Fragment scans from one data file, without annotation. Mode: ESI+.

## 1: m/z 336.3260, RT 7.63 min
<pre>
336.3263;100
319.2996;40
</pre>

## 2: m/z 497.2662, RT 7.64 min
<pre>
497.2662;100
</pre>

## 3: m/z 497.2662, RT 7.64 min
<pre>
497.2665;100
55.2521;5
</pre>

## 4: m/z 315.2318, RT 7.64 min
<pre>
315.2318;100
</pre>

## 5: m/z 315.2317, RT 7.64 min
<pre>
315.2319;100
69.0699;56
</pre>

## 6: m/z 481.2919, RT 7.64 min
<pre>
481.2923;100
355.2245;42
</pre>

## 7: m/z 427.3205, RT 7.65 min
<pre>
427.3204;100
69.0699;81
</pre>

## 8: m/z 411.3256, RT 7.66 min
<pre>
411.3257;100
</pre>

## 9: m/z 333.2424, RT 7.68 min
<pre>
333.2424;100
</pre>

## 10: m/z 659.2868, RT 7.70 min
<pre>
659.2869;100
</pre>

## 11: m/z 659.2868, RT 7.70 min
<pre>
659.2875;100
73.2548;5
</pre>

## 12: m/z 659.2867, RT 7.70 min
<pre>
659.2872;100
73.2547;5
</pre>

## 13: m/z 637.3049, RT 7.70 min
<pre>
637.3050;100
</pre>

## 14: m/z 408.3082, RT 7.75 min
<pre>
250.1777;100
81.0185;88
</pre>

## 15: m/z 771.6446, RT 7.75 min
<pre>
184.0733;100
86.0964;44
81.0699;36
95.0855;35
</pre>

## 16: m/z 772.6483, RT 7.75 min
<pre>
184.0733;100
86.0964;45
</pre>

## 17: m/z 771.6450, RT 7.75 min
<pre>
184.0733;100
95.0856;96
173.1326;91
</pre>

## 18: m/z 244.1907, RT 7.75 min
<pre>
244.1910;100
209.1538;67
</pre>

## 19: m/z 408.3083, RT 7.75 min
<pre>
226.1801;100
408.3083;85
228.1958;74
209.1536;40
244.1907;22
227.1832;14
229.1991;10
210.1568;6
</pre>

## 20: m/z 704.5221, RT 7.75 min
<pre>
704.5222;100
</pre>

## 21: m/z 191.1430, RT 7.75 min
<pre>
191.1430;100
</pre>

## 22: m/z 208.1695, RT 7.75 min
<pre>
208.1696;100
</pre>

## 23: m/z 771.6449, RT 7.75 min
<pre>
244.1907;100
173.1326;98
81.0699;92
95.0855;73
228.1958;67
107.0855;51
163.1480;49
209.1539;40
</pre>

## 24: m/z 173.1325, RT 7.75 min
<pre>
173.1324;100
</pre>

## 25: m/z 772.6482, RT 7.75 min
<pre>
202.0777;100
704.5222;86
705.5254;40
226.1801;18
760.5842;17
228.1957;13
203.0809;13
706.5283;9
761.5876;8
408.3082;7
209.1536;7
718.5374;5
678.5062;5
726.5039;4
772.6482;4
110.0200;4
762.5268;4
730.5375;4
758.5686;4
244.1907;4
746.5687;3
173.1324;3
</pre>

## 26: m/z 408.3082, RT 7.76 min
<pre>
250.1778;100
221.1750;75
81.0185;54
266.1725;38
</pre>

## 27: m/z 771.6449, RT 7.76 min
<pre>
173.1327;100
244.1909;94
81.0699;92
228.1960;81
95.0855;77
163.1483;52
</pre>

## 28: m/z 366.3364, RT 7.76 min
<pre>
366.3365;100
364.3419;14
</pre>

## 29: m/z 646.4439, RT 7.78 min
<pre>
646.4439;100
</pre>

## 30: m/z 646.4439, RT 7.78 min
<pre>
184.0734;100
646.4437;60
</pre>
